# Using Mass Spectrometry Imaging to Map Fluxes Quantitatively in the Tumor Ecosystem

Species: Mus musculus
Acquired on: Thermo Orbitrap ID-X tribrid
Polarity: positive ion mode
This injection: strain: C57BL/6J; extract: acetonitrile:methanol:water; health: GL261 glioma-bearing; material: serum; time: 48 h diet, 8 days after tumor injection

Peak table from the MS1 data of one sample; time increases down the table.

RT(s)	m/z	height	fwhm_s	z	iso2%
642	259.975	5.3e3	22	-	-
645	188.139	2.6e4	16	-	-
645	107.070	8.0e3	398	-	-
645	107.049	5.4e3	51	-	-
645	190.051	5.2e3	51	-	-
645	177.127	5.0e3	56	-	-
647	147.092	5.0e3	29	-	-
647	656.753	4.9e3	29	-	-
647	239.164	4.5e3	45	-	-
649	161.128	9.6e4	16	1	-
649	189.135	3.4e4	18	1	-
649	246.181	2.4e4	16	-	-
649	146.984	5.9e3	33	-	-
651	73.076	2.0e4	65	-	-
651	438.855	1.2e4	98	-	-
651	314.915	1.1e4	151	-	-
651	149.931	8.3e3	405	-	-
651	98.096	7.3e3	62	-	-
651	244.191	6.5e3	207	-	-
651	572.850	4.6e3	27	-	-
654	176.968	2.7e4	33	-	-
654	398.875	8.8e3	73	-	-
654	193.159	4.7e3	24	-	-
654	270.148	4.6e3	11	-	-
656	242.917	7.3e3	89	-	-
656	298.912	4.5e3	27	-	-
656	170.140	4.5e3	20	-	-
658	418.881	8.4e3	102	-	-
658	251.122	5.3e3	42	-	-
658	96.056	5.3e3	13	-	-
658	169.122	4.5e3	33	-	-
658	159.092	3.7e3	20	-	-
660	337.899	2.9e4	13	-	-
660	396.887	1.1e4	148	-	-
660	159.124	7.1e3	38	-	-
660	296.917	5.1e3	22	-	-
660	185.117	5.0e3	18	-	-
660	237.185	4.5e3	33	-	-
660	178.951	4.3e3	36	-	-
662	220.935	5.3e4	98	-	-
662	416.873	4.8e4	148	-	-
662	396.899	4.3e4	124	-	-
662	276.930	2.8e4	148	-	-
662	552.857	1.7e4	78	-	-
662	214.927	1.4e4	175	-	-
662	352.948	8.0e3	40	-	-
662	277.199	7.6e3	245	-	-
662	566.846	6.2e3	20	-	-
662	412.873	5.9e3	82	-	-
662	97.005	5.5e3	33	-	-
662	202.925	5.5e3	51	-	-
662	594.845	5.4e3	62	-	-
662	135.092	4.3e3	20	-	-
662	173.081	4.1e3	18	-	-
665	172.097	7.3e3	243	-	-
665	260.114	6.2e3	11	-	-
665	155.070	5.0e3	22	-	-
665	494.851	4.8e3	29	-	-
665	246.206	4.6e3	60	-	-
667	100.039	6.4e3	189	-	-
667	87.044	5.7e3	42	-	-
669	574.839	6.3e3	25	-	-
669	119.060	5.7e3	84	-	-
669	113.081	4.8e3	22	-	-
669	146.977	4.6e3	20	-	-
669	299.258	4.3e3	33	-	-
671	137.071	1.7e5	20	1	-
671	172.153	8.3e3	247	-	-
671	133.076	6.0e3	36	-	-
674	104.071	7.4e4	236	-	-
674	112.051	1.6e4	245	-	-
674	308.091	1.4e4	11	-	-
674	720.932	1.1e4	29	-	-
674	872.951	9.5e3	29	-	-
674	142.086	9.3e3	338	-	-
674	874.914	5.9e3	11	-	-
674	215.128	4.2e3	22	-	-
674	318.300	4.1e3	22	-	-
676	544.968	9.2e3	26	-	-
676	212.088	9.0e3	13	-	-
678	147.118	2.1e4	15	-	-
680	94.065	1.6e4	24	-	-
680	85.065	1.6e4	20	-	-
680	234.077	1.1e4	20	-	-
680	718.199	1.1e4	9	-	-
680	67.054	1.1e4	13	-	-
680	144.986	7.5e3	18	-	-
680	72.044	4.9e3	33	-	-
682	358.201	1.3e5	15	1	-
682	645.146	1.1e5	15	1	-
682	293.218	1.1e5	11	1	-
682	469.182	7.7e4	13	1	-
682	345.059	7.2e4	24	1	-
682	821.110	5.2e4	20	1	-
682	112.076	5.1e4	15	-	-
682	101.107	5.1e4	20	-	-
682	791.252	3.3e4	13	-	-
682	169.095	2.8e4	15	-	-
682	669.092	2.6e4	18	-	-
682	191.103	2.5e4	15	-	-
682	84.083	2.0e4	11	-	-
682	813.234	1.6e4	11	-	-
682	729.190	1.3e4	11	-	-
682	405.025	1.2e4	24	-	-
682	85.078	1.0e4	13	-	-
682	143.082	9.8e3	27	-	-
682	345.046	9.6e3	20	-	-
682	137.060	9.6e3	75	-	-
682	806.182	7.8e3	9	-	-
682	188.139	6.1e3	9	-	-
685	323.077	1.0e5	20	1	-
685	194.085	1.0e5	26	1	-
685	147.116	6.0e4	15	1	50
685	130.089	3.7e4	15	-	-
685	667.128	2.8e4	18	-	-
685	147.108	2.0e4	20	-	-
685	102.091	2.0e4	26	-	-
685	491.164	1.9e4	15	-	-
685	131.083	1.6e4	15	-	-
685	383.044	1.5e4	22	-	-
685	365.045	1.4e4	20	-	-
685	191.077	1.3e4	20	-	-
685	147.120	1.2e4	11	-	-
685	130.082	1.2e4	13	-	-
685	493.141	1.0e4	11	-	-
685	226.086	8.3e3	13	-	-
685	210.109	8.2e3	13	-	-
685	817.171	7.6e3	9	-	-
685	98.096	7.2e3	146	-	-
687	499.041	1.4e5	26	1	-
687	159.113	1.5e4	249	-	-
687	270.148	1.5e4	24	-	-
687	147.119	1.3e4	11	-	-
687	845.056	1.2e4	18	-	-
687	212.101	1.2e4	22	-	-
687	100.087	6.5e3	131	-	-
687	212.165	6.1e3	76	-	-
687	154.098	5.5e3	22	-	-
687	124.103	5.0e3	11	-	-
687	867.038	5.0e3	15	-	-
689	521.023	4.4e4	29	-	-
689	522.986	1.9e4	26	-	-
689	843.092	1.5e4	20	-	-
689	367.041	1.4e4	26	-	-
689	540.997	9.3e3	24	-	-
689	522.999	7.6e3	22	-	-
689	521.010	6.3e3	20	-	-
689	192.159	5.7e3	87	-	-
689	167.143	4.8e3	38	-	-
691	675.005	4.1e4	31	-	-
691	696.987	2.4e4	31	-	-
693	698.950	2.0e4	31	-	-
693	122.099	1.5e4	13	-	-
693	850.969	1.4e4	31	-	-
693	308.091	1.4e4	40	-	-
693	543.005	8.7e3	26	-	-
693	158.962	7.6e3	22	-	-
693	146.984	5.2e3	11	-	-
696	177.125	4.5e4	9	-	-
696	130.109	9.0e3	71	-	-
696	121.076	5.8e3	132	-	-
696	146.977	5.2e3	15	-	-
696	147.081	4.8e3	31	-	-
696	257.150	4.3e3	13	-	-
698	99.067	6.4e3	53	-	-
698	168.077	6.3e3	220	-	-
698	133.076	5.5e3	134	-	-
698	108.056	4.6e3	11	-	-
700	656.753	5.7e3	15	-	-
700	211.169	4.9e3	13	-	-
700	107.049	4.5e3	22	-	-
702	176.967	2.7e4	29	-	-
702	180.138	2.3e4	123	-	-
702	175.113	1.4e4	11	-	-
702	148.112	1.2e4	129	-	-
702	158.081	6.1e3	64	-	-
702	148.087	5.9e3	138	-	-
702	770.765	5.5e3	9	-	-
702	209.117	5.5e3	127	-	-
702	246.206	5.1e3	89	-	-
702	182.154	4.6e3	26	-	-
702	215.175	4.5e3	11	-	-
704	175.114	4.4e4	11	-	-
704	85.076	8.3e3	206	-	-
704	145.097	6.6e3	78	-	-
704	133.086	6.3e3	178	-	-
704	135.117	4.8e3	67	-	-
704	136.087	4.5e3	67	-	-
707	131.101	5.6e4	13	1	-
707	176.127	1.7e4	13	-	-
707	175.110	1.2e4	13	-	-
707	107.086	1.0e4	272	-	-
707	156.102	9.9e3	247	-	-
707	131.129	9.8e3	13	-	-
707	404.207	8.9e3	307	-	-
707	416.215	8.9e3	352	-	-
707	549.029	8.5e3	15	-	-
707	140.107	8.4e3	424	-	-
707	199.108	8.0e3	18	-	-
707	157.028	7.8e3	238	-	-
707	173.129	7.0e3	251	-	-
707	388.184	6.7e3	38	-	-
707	532.384	6.6e3	26	-	-
707	200.128	6.6e3	142	-	-
707	169.097	6.3e3	131	-	-
707	115.106	6.2e3	13	-	-
707	399.347	6.2e3	127	-	-
707	179.118	6.0e3	127	-	-
707	158.112	5.9e3	9	-	-
707	299.258	5.6e3	31	-	-
707	120.102	5.5e3	158	-	-
707	206.154	4.7e3	76	-	-
709	180.136	1.2e5	13	-	-
709	70.065	1.2e5	18	1	5
709	159.096	8.2e4	13	1	12
709	181.139	3.6e4	13	-	-
709	177.119	3.3e4	15	-	-
709	197.101	3.2e4	18	-	-
709	114.103	2.9e4	15	-	-
709	527.047	2.3e4	18	-	-
709	703.011	2.3e4	18	1	-
709	112.087	2.1e4	46	-	-
709	550.992	1.8e4	13	-	-
709	724.993	1.8e4	18	-	-
709	157.108	1.7e4	18	-	-
709	351.083	1.7e4	18	-	-
709	373.065	1.6e4	13	-	-
709	726.956	1.3e4	18	1	-
709	198.104	1.1e4	15	-	-
709	878.974	1.1e4	13	-	-
709	386.207	1.0e4	11	-	-
709	572.974	9.4e3	13	-	-
709	748.939	8.9e3	13	-	-
709	395.047	8.5e3	11	-	-
709	219.109	7.3e3	11	-	-
709	167.081	7.1e3	247	-	-
709	170.065	7.0e3	140	-	-
709	219.083	6.4e3	11	-	-
709	433.032	6.4e3	9	-	-
709	135.055	6.2e3	22	-	-
709	208.133	5.6e3	24	-	-
709	239.128	4.7e3	29	-	-
709	181.097	4.6e3	24	-	-
711	176.127	1.6e4	18	-	-
711	112.039	7.2e3	129	-	-
711	444.332	5.3e3	26	-	-
711	133.063	5.3e3	51	-	-
713	168.102	6.3e3	238	-	-
713	198.079	6.0e3	212	-	-
713	218.211	5.9e3	138	-	-
713	128.107	5.9e3	253	-	-
713	124.039	5.8e3	129	-	-
713	209.165	5.3e3	114	-	-
713	162.112	5.0e3	84	-	-
715	189.135	8.1e4	18	-	-
715	259.190	9.3e3	403	-	-
715	209.103	7.2e3	243	-	-
715	304.175	7.0e3	140	-	-
715	115.095	5.5e3	49	-	-
715	251.185	4.8e3	98	-	-
718	190.138	2.5e4	18	-	-
720	174.077	4.8e3	101	-	-
720	173.165	4.1e3	58	-	-
722	454.858	1.2e4	118	-	-
722	172.153	6.4e3	138	-	-
722	108.056	5.6e3	112	-	-
722	87.044	5.3e3	64	-	-
722	199.957	4.3e3	38	-	-
722	175.148	3.8e3	20	-	-
724	394.891	9.1e4	118	-	-
724	176.977	1.6e4	116	-	-
724	529.903	6.3e3	109	-	-
724	673.779	5.9e3	98	-	-
724	174.113	5.5e3	56	-	-
724	158.081	5.1e3	33	-	-
724	201.160	4.0e3	11	-	-
724	291.272	4.0e3	16	-	-
727	552.845	6.7e4	116	1	-
727	634.793	6.5e3	80	-	-
727	135.092	4.0e3	27	-	-
729	574.827	3.4e4	118	-	-
729	550.869	1.3e4	114	-	-
729	98.071	1.1e4	140	-	-
729	145.108	1.0e4	40	-	-
729	612.811	9.6e3	114	-	-
729	170.140	5.9e3	73	-	-
729	318.300	5.1e3	134	-	-
729	251.122	4.5e3	63	-	-
729	208.133	4.4e3	16	-	-
729	488.358	4.1e3	11	-	-
729	197.117	4.1e3	11	-	-
731	528.899	1.5e5	118	-	-
731	254.948	3.7e4	120	-	-
731	728.809	3.4e4	111	-	-
731	354.939	2.2e4	123	-	-
731	411.918	2.1e4	118	-	-
731	880.827	1.6e4	94	-	-
731	314.915	1.0e4	114	-	-
731	390.891	7.7e3	116	-	-
731	770.764	7.1e3	71	-	-
731	792.747	5.4e3	85	-	-
731	134.060	4.9e3	45	-	-
731	742.816	4.7e3	11	-	-
731	721.889	4.4e3	27	-	-
731	212.128	3.7e3	20	-	-
733	91.095	5.7e3	105	-	-
733	369.962	4.5e3	67	-	-
738	704.863	6.7e4	116	-	-
738	352.948	7.2e3	25	-	-
738	146.984	5.4e3	13	-	-
738	444.332	4.8e3	60	-	-
738	137.107	4.5e3	20	-	-
738	122.060	4.2e3	36	-	-
738	128.143	4.0e3	31	-	-
738	252.074	3.8e3	13	-	-
738	176.107	3.4e3	18	-	-
738	72.044	3.4e3	25	-	-
740	726.845	4.3e4	120	-	-
740	82.048	4.8e3	25	-	-
742	164.067	1.1e4	240	-	-
744	192.159	6.8e3	114	-	-
744	143.118	5.9e3	109	-	-
744	212.164	4.4e3	60	-	-
747	352.948	6.3e3	29	-	-
749	250.941	8.1e3	85	-	-
749	418.869	3.8e3	22	-	-
751	412.864	5.9e3	87	-	-
751	588.837	4.4e3	51	-	-
751	705.867	4.3e3	38	-	-
751	95.997	4.2e3	42	-	-
751	629.838	3.8e3	18	-	-
751	388.184	3.8e3	40	-	-
751	124.103	3.7e3	25	-	-
753	236.938	1.3e5	120	-	-
753	176.967	2.9e4	58	-	-
753	353.939	2.1e4	123	-	-
753	214.927	1.6e4	123	-	-
753	473.265	1.3e4	129	-	-
753	122.094	1.0e4	31	-	-
753	160.072	7.3e3	43	-	-
753	352.922	6.1e3	102	-	-
753	123.094	4.2e3	20	-	-
753	208.133	3.6e3	29	-	-
756	393.907	1.4e4	116	-	-
756	566.846	7.4e3	109	-	-
758	750.791	2.1e4	118	-	-
758	253.964	1.9e4	120	-	-
758	412.873	9.9e3	109	-	-
758	376.921	5.3e3	87	-	-
758	119.060	4.4e3	45	-	-
760	550.881	9.5e4	120	1	-
760	177.102	7.7e4	40	1	-
760	162.009	3.2e4	81	-	-
760	374.905	2.1e4	120	-	-
760	164.007	1.5e4	69	-	-
760	392.915	9.0e3	120	-	-
760	158.962	6.6e3	13	-	-
760	252.939	6.6e3	91	-	-
760	299.258	4.4e3	51	-	-
760	146.984	4.4e3	29	-	-
760	532.384	3.6e3	31	-	-
762	416.873	4.9e4	123	-	-
762	255.945	1.9e4	123	-	-
762	445.233	1.2e4	129	-	-
762	132.081	9.6e3	51	-	-
762	176.978	7.5e3	123	-	-
762	115.054	7.5e3	47	-	-
762	125.038	4.7e3	60	-	-
762	676.712	4.5e3	22	-	-
762	375.921	4.5e3	47	-	-
762	159.092	3.9e3	51	-	-
762	159.068	3.8e3	18	-	-
762	210.087	3.4e3	18	-	-
764	155.082	3.7e3	20	-	-
764	297.242	3.5e3	40	-	-
767	148.076	6.7e3	72	-	-
767	259.975	5.5e3	94	-	-
767	190.126	4.8e3	103	-	-
769	160.080	7.2e3	16	-	-
769	103.054	4.2e3	22	-	-
771	770.778	4.2e3	29	-	-
771	96.056	4.0e3	18	-	-
773	390.882	1.1e4	116	-	-
773	373.322	4.1e3	25	-	-
773	222.029	3.6e3	13	-	-
773	117.057	3.4e3	18	-	-
773	243.287	3.4e3	13	-	-
776	176.980	5.9e3	56	-	-
776	302.975	3.7e3	11	-	-
778	144.986	8.3e3	20	-	-
778	97.005	5.2e3	123	-	-
778	474.268	4.9e3	11	-	-
778	82.048	4.0e3	43	-	-
778	612.824	3.9e3	49	-	-
778	209.154	3.8e3	22	-	-
780	237.938	6.2e3	116	-	-
780	182.154	5.1e3	18	-	-
780	108.044	5.0e3	56	-	-
780	115.095	4.5e3	81	-	-
780	656.753	4.4e3	83	-	-
